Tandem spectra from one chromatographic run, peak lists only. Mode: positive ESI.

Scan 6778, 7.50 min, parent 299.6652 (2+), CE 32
81.0702:182 84.0442:757 101.0704:226 102.0548:239 110.0717:201 130.0498:384 141.0904:404 169.0608:168 211.1338:420 265.0186:199 281.0497:999 282.0541:323 282.1467:200 283.0377:569 285.0244:278 290.6596:194 302.0607:389 434.2426:285

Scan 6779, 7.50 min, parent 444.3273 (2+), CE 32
81.0699:150 84.0812:409 95.0603:183 98.0975:107 110.0709:276 112.0875:140 112.1121:429 122.0718:489 129.1388:191 138.1025:392 164.0822:306 317.2122:123 398.2187:315 426.2055:999 426.8164:156 434.8216:117 435.3182:635 435.8176:384

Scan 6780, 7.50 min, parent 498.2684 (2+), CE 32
70.0288:157 72.0809:999 84.0444:113 84.0808:97 101.0710:134 129.1023:244 145.0607:115 173.0555:169 226.1192:283 244.1293:164 272.1230:130 574.3567:122 591.3752:96 596.3552:403 706.3980:105 707.3911:213 724.4130:637 725.4172:223

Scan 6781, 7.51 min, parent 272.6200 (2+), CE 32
55.0546:107 81.0698:73 201.9140:74 202.9122:464 203.8831:123 216.8893:105 218.8685:180 220.8835:138 230.9064:256 231.5856:96 240.5887:389 240.8901:156 241.0920:77 249.5939:95 254.6076:137 257.9016:162 258.8997:999 302.7728:92

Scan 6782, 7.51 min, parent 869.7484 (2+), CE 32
120.0813:14 129.1026:31 129.1388:18 136.0765:26 391.2947:29 445.3436:13 519.4279:199 520.4349:43 816.7762:18 854.1545:15 858.3703:63 858.6979:34 867.2511:14 869.7440:999 1715.4757:41 1716.4735:132 1717.4850:104 1718.5031:44

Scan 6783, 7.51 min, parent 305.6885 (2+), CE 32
81.0700:487 84.0442:937 84.0801:234 85.0281:245 99.0802:464 110.0711:205 130.0498:524 202.8722:404 203.8757:335 218.8682:999 219.8678:212 220.8838:520 282.1855:260 288.1697:338 296.6847:442 305.6900:319 481.3263:284 494.2848:250

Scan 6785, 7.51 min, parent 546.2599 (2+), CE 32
86.0966:165 87.0553:135 110.0713:232 120.0649:151 120.0813:999 249.1244:125 267.1335:335 390.6868:88 399.1986:576 399.7009:175 413.1982:103 472.7367:100 501.2008:93 537.2556:86 615.2498:287 797.3839:110 825.3857:368 826.3792:112

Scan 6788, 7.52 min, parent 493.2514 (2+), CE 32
70.0655:231 72.0807:234 75.7115:134 84.0447:235 84.0812:377 86.0965:450 88.0606:136 110.0714:999 129.1027:287 141.0655:155 148.9354:134 156.0759:317 201.1237:581 227.1420:161 302.7852:257 461.3081:668 484.8022:164 981.6954:161

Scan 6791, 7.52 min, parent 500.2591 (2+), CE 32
70.0652:168 72.0809:918 88.0392:147 110.0717:129 113.0711:301 114.0551:142 141.0658:117 195.1142:132 201.1233:192 212.1395:999 229.1191:124 240.1342:523 251.1395:121 470.2250:112 532.2730:333 661.3171:417 760.3832:749 761.3868:204

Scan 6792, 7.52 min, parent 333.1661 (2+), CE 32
86.0965:393 88.0392:181 110.0716:509 131.0855:148 141.0681:113 156.0769:905 157.1020:113 169.1015:117 171.1175:137 183.1156:189 201.1238:999 259.1682:152 279.1759:120 280.6458:137 297.1840:329 315.1969:529 437.2143:590 438.2209:113

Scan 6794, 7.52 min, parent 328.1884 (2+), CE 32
85.0286:108 107.0491:97 107.0859:69 110.0714:97 119.0487:134 123.0436:271 147.0439:202 165.0541:171 222.1535:74 274.1884:181 282.1842:466 282.6824:137 292.1994:66 305.1114:85 305.1862:898 305.6888:317 328.1912:999 336.2508:222

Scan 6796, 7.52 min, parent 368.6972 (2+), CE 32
95.0850:106 97.0642:103 131.0860:112 133.1004:118 147.1165:102 169.1006:141 175.1186:287 219.1391:102 228.5973:187 297.1844:177 315.1943:224 333.2108:306 350.2016:999 350.6852:107 351.2073:99 359.6920:194 368.6953:107 430.2059:182

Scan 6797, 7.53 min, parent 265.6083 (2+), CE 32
55.0546:143 81.0701:95 191.5533:110 202.9873:153 210.5626:97 219.5654:357 220.9960:201 228.5741:110 231.5874:162 232.9961:145 237.9099:252 240.5896:999 241.0913:183 249.5941:331 250.0970:114 251.0061:156 408.1138:253 426.1254:223

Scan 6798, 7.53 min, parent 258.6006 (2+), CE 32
84.9599:255 86.0961:196 104.1071:999 127.0523:181 130.0500:304 131.0543:206 131.0869:170 164.7621:178 164.9005:216 212.9470:208 218.8697:557 227.9554:175 240.5892:192 243.9297:360 244.9307:356

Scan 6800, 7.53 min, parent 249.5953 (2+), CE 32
62.3374:578 63.9043:569 75.9059:526 94.0314:569 111.3371:534 128.9630:596 216.9838:567 232.0756:753 234.9597:776 240.5910:999 249.5981:879 410.3279:799

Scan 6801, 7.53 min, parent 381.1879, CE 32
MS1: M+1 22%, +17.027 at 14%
63.9705:9 213.0372:10 319.1073:21 327.1109:17 337.1192:21 345.1244:42 363.1306:56 381.1919:999

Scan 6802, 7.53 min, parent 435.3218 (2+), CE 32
84.0808:530 98.0954:210 99.0800:218 110.0711:230 112.1120:687 129.1386:454 168.4370:185 194.1163:519 260.2182:437 297.1846:325 302.7644:195 315.1948:373 391.2936:250 418.2611:330 426.3174:382 426.8110:219 519.4276:999 520.4291:228

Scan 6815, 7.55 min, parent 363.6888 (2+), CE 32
81.0697:106 91.0538:112 107.0859:141 110.0713:705 122.0714:174 136.0759:639 165.0550:197 167.0926:360 178.0611:313 182.0805:230 195.0876:999 297.1839:219 336.6715:350 337.1732:184 341.1263:139 345.6799:289 346.1801:111 376.1605:599

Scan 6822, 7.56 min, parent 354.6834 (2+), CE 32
86.0959:125 95.0852:122 110.0714:999 122.0711:178 136.0758:611 156.0763:363 165.0546:248 167.0927:385 178.0624:295 182.0807:274 195.0870:979 227.1382:216 297.1855:200 336.6736:261 337.1685:167 341.1240:212 345.6785:171 376.1608:569

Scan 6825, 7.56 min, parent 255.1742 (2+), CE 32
145.1003:56 155.0855:38 157.1006:29 169.1011:42 171.1172:95 181.1002:57 195.1173:112 197.1323:144 199.1115:47 209.1318:36 211.1463:50 215.1645:37 227.1799:28 237.1634:345 240.9374:34 241.0373:50 246.1637:33 255.1741:999

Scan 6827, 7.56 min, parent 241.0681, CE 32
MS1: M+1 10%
63.9446:107 84.0802:128 103.9052:84 159.0662:209 181.0472:528 183.9121:604 188.1179:235 200.1532:107 201.9219:225 210.9890:115 211.0290:204 223.1603:526 226.9695:95 227.0192:703 227.9388:251 229.0012:999 241.0684:374

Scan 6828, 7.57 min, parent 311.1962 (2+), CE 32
69.0700:134 110.0718:343 247.1863:122 255.6815:166 256.1850:448 256.6850:177 264.6888:125 265.1906:346 278.6835:180 279.1868:462 279.6902:206 284.8814:118 287.6857:346 288.1931:999 288.6974:378 296.9163:218 301.6794:117 302.1928:193

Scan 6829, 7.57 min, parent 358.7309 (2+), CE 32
50.0190:406 86.0967:539 106.3055:402 110.0704:527 116.7336:479 129.1012:385 187.1461:999 215.7413:494

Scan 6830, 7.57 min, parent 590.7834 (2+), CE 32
84.0448:347 84.0810:284 86.0965:558 102.0559:192 110.0715:999 120.0813:260 129.1028:495 141.0666:348 156.0783:215 159.0757:364 187.0731:209 201.1248:189 212.1410:266 568.7869:527 569.2853:316 596.3589:196 724.4100:309 798.3755:183

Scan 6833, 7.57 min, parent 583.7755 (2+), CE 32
110.0714:302 113.0709:170 114.0554:71 156.0770:361 187.1080:73 195.1135:76 212.1395:508 239.1503:71 240.1344:279 532.2687:147 540.2582:68 553.2676:88 561.7803:999 562.2823:465 669.3319:240 784.3586:210 883.4285:276 884.4296:101

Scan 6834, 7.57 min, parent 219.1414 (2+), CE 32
132.0788:447 147.0839:279 153.0842:785 153.5863:119 159.0852:144 160.0921:96 173.0120:104 173.0494:111 175.0020:92 187.0010:322 190.9949:144 191.0602:109 201.0484:123 201.1306:474 201.6337:105 205.0122:999 210.1365:582 219.1401:256

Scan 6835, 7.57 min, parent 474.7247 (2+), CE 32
74.0600:196 84.0443:230 84.0809:246 88.0394:235 102.0549:273 126.0551:306 144.0654:999 159.0926:205 171.0756:182 188.0703:639 189.0875:964 199.0713:337 205.0969:340 217.0819:417 465.7198:236 603.3233:542 732.3640:729 733.3775:192

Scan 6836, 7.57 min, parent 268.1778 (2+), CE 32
70.0652:79 81.0698:67 84.0813:50 114.1033:125 123.0415:95 123.5966:49 131.0406:42 181.1341:204 194.1216:100 228.1717:265 228.6754:126 237.1794:174 237.6795:54 250.1682:999 250.6660:272 259.1701:311 259.6742:83 434.1171:46

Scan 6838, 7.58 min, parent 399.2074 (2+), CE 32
66.0090:256 110.0716:999 124.4930:263 221.1051:452 249.0970:663 302.7788:346 381.1380:496 417.5955:328 430.1726:588 687.6324:325

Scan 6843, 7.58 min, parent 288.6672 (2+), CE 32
55.4835:251 84.0807:455 88.0396:352 99.0429:372 129.0718:231 143.0842:269 231.1364:595 234.6636:375 242.9298:364 247.6517:561 253.1594:319 265.1747:429 270.6647:404 271.1676:706 279.6619:999 280.1671:712 288.6710:568 338.7421:323

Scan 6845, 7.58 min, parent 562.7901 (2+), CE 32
84.0445:543 84.0806:229 86.0965:660 101.0710:176 102.0550:197 110.0715:999 120.0808:401 129.1024:383 136.0754:208 185.1654:121 201.1238:111 227.0670:127 337.1510:135 355.1620:278 562.7895:260 596.3500:223 707.3727:122 724.4136:338

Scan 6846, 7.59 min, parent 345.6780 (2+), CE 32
68.1133:652 84.0805:711 90.4336:552 110.0709:999 132.2316:585 136.0747:730 195.0870:976 238.9175:567 312.9004:573 313.7570:580 414.4574:563 536.9878:632

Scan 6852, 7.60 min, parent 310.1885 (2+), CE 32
69.0700:72 110.0713:197 156.0774:38 212.1414:47 246.1722:49 255.1779:360 255.6772:137 264.1830:224 264.6859:87 269.1745:41 278.1803:421 278.6790:172 287.1859:852 287.6874:273 301.1829:200 301.6873:60 310.1891:999 332.2201:41

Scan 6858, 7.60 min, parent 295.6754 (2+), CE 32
84.0445:559 84.0809:398 102.0550:474 130.0506:310 195.8763:252 208.8828:335 218.8685:241 236.8775:413 240.6653:711 250.8931:340 254.6641:370 263.6679:470 268.9020:248 277.6653:414 281.9103:421 286.6721:999 287.1741:310 295.6768:508

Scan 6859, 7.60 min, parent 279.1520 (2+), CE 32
50.1943:100 60.0451:391 81.0702:184 106.0502:246 109.0660:113 110.0721:186 139.1986:109 149.0235:999 189.0518:103 208.8823:206 218.8679:121 232.9270:125 261.1479:188 270.1465:701 270.6505:209 434.2365:193

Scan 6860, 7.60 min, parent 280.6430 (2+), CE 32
60.0809:60 104.1077:97 186.1064:135 221.0184:133 235.1623:81 238.9510:75 240.6358:67 249.1629:59 249.6442:143 258.1649:292 258.6473:70 259.1509:59 265.0186:82 280.6461:66 283.0299:98 299.0615:999 299.1320:89 314.1861:61

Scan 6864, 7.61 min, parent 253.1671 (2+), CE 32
81.0703:760 84.9594:645 129.5369:299 208.9785:469 238.9440:999

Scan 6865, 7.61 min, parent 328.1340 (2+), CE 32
50.2041:227 63.0571:228 73.7623:216 86.0968:412 118.1250:266 208.0334:284 216.8266:272 282.1691:265 301.1248:292 328.1356:999

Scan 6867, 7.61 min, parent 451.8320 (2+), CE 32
113.0562:46 151.0628:41 152.0714:81 153.0789:56 164.1070:39 166.0862:181 210.1124:176 232.1337:54 234.1498:112 278.1386:98 336.1814:38 344.2232:47 362.2318:41 372.2134:48 390.2271:345 406.2592:130 408.2380:999 434.2504:201

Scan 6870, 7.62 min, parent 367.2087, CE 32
93.7822:119 126.9660:115 313.5555:115 349.2027:271 367.2088:999

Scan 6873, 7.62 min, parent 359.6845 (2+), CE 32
74.0602:131 84.0446:69 86.0965:999 87.0995:37 101.0712:33 102.0549:34 119.0813:145 132.1021:436 195.0769:68 212.1017:32 227.0675:33 230.1134:174 244.0930:44 245.0792:42 328.1147:42 345.1416:113 358.1619:29 474.1843:72

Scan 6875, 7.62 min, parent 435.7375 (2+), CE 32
70.0654:157 72.0809:999 88.0395:161 113.0712:314 114.0554:165 152.0707:142 195.1138:139 201.1235:155 212.1396:851 240.1342:351 251.1395:180 274.1882:136 287.1354:145 403.2311:407 405.7039:175 532.2736:397 631.3425:650 632.3467:145

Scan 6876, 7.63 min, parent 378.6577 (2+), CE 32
74.0599:41 86.0965:702 132.1017:37 220.5579:42 241.0596:47 267.0769:164 300.1035:288 300.6059:44 322.1175:60 339.0548:40 339.1331:166 356.6450:999 357.1482:257 378.6580:580 440.1082:46 486.1164:34 599.1940:97 643.2156:36

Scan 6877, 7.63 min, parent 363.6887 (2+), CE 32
86.0965:999 110.0710:380 122.0721:109 132.1018:276 136.0756:281 150.0686:104 167.0921:380 178.0618:292 195.0870:821 297.1890:171 299.0997:189 315.1961:143 319.1414:118 336.6705:158 341.1259:132 345.6785:179 346.1718:110 376.1656:431

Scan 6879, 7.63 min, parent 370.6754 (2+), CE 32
56.0497:149 74.0601:868 84.0448:358 86.0963:999 119.0809:383 132.1023:274 230.1135:248 302.7670:107 331.6329:140 345.1422:139 348.6540:216 349.1554:118 370.6743:361 396.2045:128 496.1640:249 511.2357:330 609.2456:145 639.2943:121

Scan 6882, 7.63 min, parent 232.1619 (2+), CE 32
55.0546:143 84.0813:187 85.0287:496 143.0712:487 173.0502:209 173.0800:269 173.1316:233 174.1294:163 183.9130:999 188.1188:262 199.9440:236 201.0446:441 201.9239:187 203.9381:183 213.9613:228 217.9559:484 219.0285:286 223.1596:230

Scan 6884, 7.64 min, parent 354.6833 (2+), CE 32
52.2779:211 67.7844:224 86.0968:207 110.0709:698 113.3773:215 136.0757:417 167.0927:464 178.0596:333 195.0882:999 266.4612:199 288.1914:262 297.1765:287 376.1580:476 578.4412:224

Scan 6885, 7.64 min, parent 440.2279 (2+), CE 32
81.0701:253 86.0969:72 99.0808:102 107.0727:49 110.0722:81 120.0805:49 185.1660:36 227.1377:85 235.1563:109 260.1660:70 278.1745:248 294.1730:35 302.7635:30 306.1724:154 324.1809:999 408.2356:43 418.7367:89 422.2554:176

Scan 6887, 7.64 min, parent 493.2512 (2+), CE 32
72.0809:999 86.0965:171 88.0394:215 110.0714:261 113.0711:314 114.0550:169 152.0703:134 187.1085:137 195.1129:164 201.1241:322 212.1396:930 239.1501:175 240.1342:453 532.2728:714 581.0085:134 647.3013:387 746.3692:570 747.3715:162

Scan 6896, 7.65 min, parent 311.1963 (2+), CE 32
86.0964:42 110.0714:205 156.0771:63 238.1753:34 247.1809:102 247.6784:45 256.1856:380 256.6848:150 265.1912:239 265.6917:83 279.1881:314 279.6869:157 288.1934:735 288.6946:233 302.1913:179 302.6927:54 311.1966:999 466.3252:32

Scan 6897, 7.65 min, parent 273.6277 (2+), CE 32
55.0545:220 110.0715:537 156.0768:999 201.5711:238 202.9130:213 210.5768:114 218.8695:146 220.8849:136 234.5934:347 235.0949:140 255.6179:474 256.1208:190 258.8988:373 264.6134:384 313.1128:113 331.1233:342 373.1671:232 456.1820:376

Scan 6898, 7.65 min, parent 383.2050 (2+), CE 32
70.0653:123 84.0443:132 116.0703:81 130.0494:80 158.0924:82 175.1188:636 181.0618:87 225.0924:170 234.0974:116 243.1022:362 286.1487:81 304.1603:95 311.0875:176 365.1942:155 374.2023:319 374.7042:100 383.2056:999 459.2173:271

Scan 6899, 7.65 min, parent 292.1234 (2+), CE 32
86.0965:999 165.0792:65 201.1252:54 225.0188:114 234.6104:471 235.1131:100 243.0288:85 243.6178:65 284.0943:54 292.1191:624 302.1017:70 338.1042:65 355.1290:126 373.1407:44 381.1092:71 453.1317:54 470.1564:412 471.1603:75

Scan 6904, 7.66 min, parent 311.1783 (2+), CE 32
110.0714:249 156.0771:61 219.1490:34 238.1768:43 247.1802:124 247.6795:56 256.1859:494 256.6852:198 265.1912:323 265.6920:104 279.1884:460 279.6865:188 288.1937:999 288.6953:292 302.1911:231 302.6926:80 402.2968:34 466.3175:41

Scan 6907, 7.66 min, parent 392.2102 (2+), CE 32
60.8251:104 70.0652:167 100.9402:130 100.9559:101 107.0492:114 110.0713:159 116.0710:629 120.0809:999 149.0239:268 150.0274:131 175.1198:322 243.1055:200 263.1387:466 277.1177:309 374.2032:169 429.7278:124 459.2244:137

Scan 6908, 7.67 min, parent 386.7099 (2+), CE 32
56.0494:285 74.0598:999 84.0439:455 86.0964:998 110.0714:607 138.0206:260 148.8575:223 156.0770:721 190.3190:249 201.1238:363 227.1389:439 359.6952:347 368.6969:945

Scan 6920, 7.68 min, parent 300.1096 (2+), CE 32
86.0963:999 88.0394:368 110.0711:328 132.1022:186 141.0914:464 211.1335:426 215.6400:211 268.0975:306 268.5953:376 277.1056:372 277.6073:174 282.0519:275 291.1588:257 291.5976:179 302.0623:534 351.0822:164 369.0859:192 397.0779:292

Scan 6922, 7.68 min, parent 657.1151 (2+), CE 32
101.0710:307 110.0713:999 120.0812:125 129.1022:290 132.1024:330 136.0757:128 197.1286:172 201.1237:851 229.1169:121 243.1338:216 460.2806:324 649.3135:144 789.0916:196 789.4252:348 789.7626:277 790.0945:162 832.1099:191 832.4521:215

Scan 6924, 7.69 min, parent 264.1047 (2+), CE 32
84.0439:61 86.0964:746 140.0020:101 198.0770:64 206.5918:308 207.0847:183 215.5961:242 234.5855:69 255.0274:90 255.0980:93 255.5923:69 264.1039:999 271.0964:124 299.0925:102 317.1007:86 412.1734:83 414.1180:271 432.1288:60

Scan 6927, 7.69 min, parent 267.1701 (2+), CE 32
81.0700:690 97.0307:220 98.0211:995 99.0803:396 114.1034:300 120.0811:398 170.0613:554 192.0432:999 302.7919:320 373.2601:275

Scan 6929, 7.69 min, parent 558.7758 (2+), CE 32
84.0441:240 86.0963:196 110.0714:562 120.0811:999 267.1348:217 320.6408:139 369.1724:304 369.6727:85 411.7179:209 425.7122:88 526.2187:114 612.2932:97 623.2460:103 640.2819:741 641.2761:160 822.4285:126 850.4200:305 851.4177:85

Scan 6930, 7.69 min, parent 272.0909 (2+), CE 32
69.0701:107 70.0292:68 86.0965:999 88.0393:290 115.0755:155 210.0741:76 219.0774:85 231.5719:73 240.0836:213 249.0876:225 249.5911:75 257.9057:107 258.0940:69 258.9023:143 272.0910:129 298.9942:287 382.1399:78 384.0930:73

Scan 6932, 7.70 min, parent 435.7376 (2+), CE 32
70.0651:252 72.0804:229 81.0703:220 84.0807:502 98.0967:280 110.0709:361 112.1117:890 129.1379:254 212.1371:270 259.2108:351 299.2017:778 317.2129:383 322.1669:347 389.2780:252 418.2586:530 426.3141:409 426.8203:324 517.4142:999

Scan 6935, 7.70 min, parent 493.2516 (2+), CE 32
72.0808:250 84.0448:170 84.0809:290 86.0964:583 88.0397:204 110.0715:768 129.1029:154 156.0764:243 183.1113:144 201.1239:999 202.1269:176 212.1404:123 261.0640:159 416.2703:139 461.2830:394 580.6649:148 615.3638:134 624.3754:444

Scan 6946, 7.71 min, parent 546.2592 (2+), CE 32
84.0810:214 86.0964:440 87.0557:199 110.0717:358 120.0812:999 129.1025:221 201.1235:341 229.1190:229 267.1331:260 399.1957:170 399.6909:375 444.2863:438 462.2991:138 529.2997:125 537.8138:720 616.2320:233 825.3859:180 826.3799:250

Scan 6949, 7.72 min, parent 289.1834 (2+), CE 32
60.3007:76 84.0807:999 93.6240:118 95.0860:90 105.8737:91 218.7714:96 231.1369:167 242.9272:135 253.1577:107 257.1745:111 265.3088:100 271.1721:151 280.1764:535 280.6814:178 289.1812:855 316.2271:121 430.2637:135

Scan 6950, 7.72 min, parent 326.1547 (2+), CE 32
84.0445:73 84.0806:63 86.0965:302 132.1023:27 252.1016:31 260.1972:29 260.6069:87 261.1068:31 269.6131:38 296.0911:45 317.1533:74 317.6461:61 326.1537:999 346.1068:43 364.1183:46 410.1262:56 520.1976:26 538.2155:54

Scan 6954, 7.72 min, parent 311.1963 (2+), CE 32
110.0711:483 133.1424:183 146.9771:165 190.8722:227 215.9344:190 218.8687:275 225.0417:211 256.1865:371 265.1891:442 279.1881:298 279.6900:236 288.1954:819 288.6922:240 296.9163:528 302.1931:248 311.1961:999

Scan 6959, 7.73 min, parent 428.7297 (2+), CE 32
70.0650:126 72.0809:999 88.0389:123 113.0712:299 114.0549:135 152.0706:156 187.1100:165 195.1125:145 212.1398:702 239.1481:118 240.1333:284 251.1382:160 274.1877:307 287.1349:134 398.6976:253 403.2299:805 518.2595:360 617.3271:407

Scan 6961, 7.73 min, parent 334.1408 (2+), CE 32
71.4190:128 77.5089:123 84.0441:377 84.0805:407 86.0965:999 132.1025:199 197.1284:320 202.5921:127 224.1140:141 268.5938:135 311.1390:137 312.0609:613 316.2004:197 325.1343:201 334.1401:537 380.0981:145

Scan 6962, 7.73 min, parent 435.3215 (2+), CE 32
81.0690:135 84.0807:435 94.8532:128 110.0714:246 112.1121:542 120.0807:170 129.1383:240 215.6395:154 259.2084:301 259.7140:153 281.1861:148 299.2010:593 317.2105:393 389.2709:184 426.3164:266 426.8126:286 517.4128:999 518.4151:156

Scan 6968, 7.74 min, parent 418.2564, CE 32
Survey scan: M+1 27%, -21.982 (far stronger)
69.8997:103 70.0654:410 290.0712:123 400.2475:342 418.2618:999

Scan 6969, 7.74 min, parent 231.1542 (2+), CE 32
84.0811:728 93.0694:467 117.0691:420 119.7534:390 120.8270:382 159.0134:584 171.0793:916 188.9240:509 199.0218:748 199.1456:905 203.0172:492 213.0435:478 213.0915:809 217.0320:999 222.1503:854 261.5702:382 302.7624:682 365.8996:437

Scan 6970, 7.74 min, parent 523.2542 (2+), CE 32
84.0445:460 84.0810:357 86.0966:999 87.0550:86 88.0393:74 101.0704:87 102.0551:119 110.0716:725 120.0810:424 129.1021:420 136.0755:403 185.1627:77 195.0873:131 199.1835:61 201.1236:79 384.2158:69 398.2041:61 621.3208:64

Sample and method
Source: Homo sapiens
Mass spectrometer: Thermo Q Exactive HF-X Orbitrap
Material: seminal plasma
Clinical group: normal semen quality
Birth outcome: Not-live birth
Sample: seminal quality: NSQ
Data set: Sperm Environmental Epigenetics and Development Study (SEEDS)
